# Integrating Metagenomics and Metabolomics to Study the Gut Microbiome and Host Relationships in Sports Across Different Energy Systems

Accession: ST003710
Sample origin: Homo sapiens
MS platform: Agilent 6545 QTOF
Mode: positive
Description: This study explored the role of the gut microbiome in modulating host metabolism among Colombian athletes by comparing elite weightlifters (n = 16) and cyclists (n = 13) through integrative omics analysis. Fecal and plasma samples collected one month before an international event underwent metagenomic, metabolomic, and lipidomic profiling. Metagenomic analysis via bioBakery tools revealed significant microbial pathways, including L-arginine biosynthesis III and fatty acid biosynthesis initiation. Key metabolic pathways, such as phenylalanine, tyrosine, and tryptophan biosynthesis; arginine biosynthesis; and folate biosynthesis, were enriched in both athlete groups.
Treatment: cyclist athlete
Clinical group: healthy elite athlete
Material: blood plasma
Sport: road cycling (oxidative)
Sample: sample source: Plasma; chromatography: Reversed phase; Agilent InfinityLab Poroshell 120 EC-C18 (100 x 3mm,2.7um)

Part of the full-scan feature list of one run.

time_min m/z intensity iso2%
11.29 570.356 7.5e3 -
11.29 478.293 5.6e3 -
11.29 242.285 3.4e3 -
11.29 337.179 2.4e3 -
11.29 105.934 2.1e3 -
11.31 158.154 1.2e3 -
11.32 78.997 3.7e3 -
11.32 89.940 1.7e3 -
11.32 212.237 1.5e3 -
11.32 369.350 1.4e3 -
11.32 121.072 1.3e3 -
11.34 299.383 3.5e3 -
11.34 95.086 1.6e3 -
11.34 118.943 1.4e3 -
11.35 294.205 1.8e3 -
11.35 346.010 1.4e3 -
11.35 530.321 1.4e3 -
11.37 1037.652 3.7e3 -
11.37 90.055 2.7e3 -
11.37 399.359 2.4e3 -
11.37 757.557 1.4e3 -
11.37 567.262 1.4e3 -
11.39 1080.562 8.3e3 54
11.39 789.538 8.0e3 21
11.39 523.299 7.9e3 -
11.39 538.309 7.9e3 25
11.39 770.464 6.3e3 -
11.39 1035.639 6.0e3 -
11.39 524.301 5.4e3 -
11.39 1074.597 5.0e3 -
11.39 754.990 5.0e3 -
11.39 1029.630 4.7e3 -
11.39 841.343 4.7e3 -
11.39 166.063 4.7e3 -
11.39 258.110 4.3e3 -
11.39 515.314 4.1e3 -
11.39 522.798 3.8e3 -
11.39 240.100 3.7e3 -
11.39 507.324 3.2e3 -
11.39 566.307 3.0e3 -
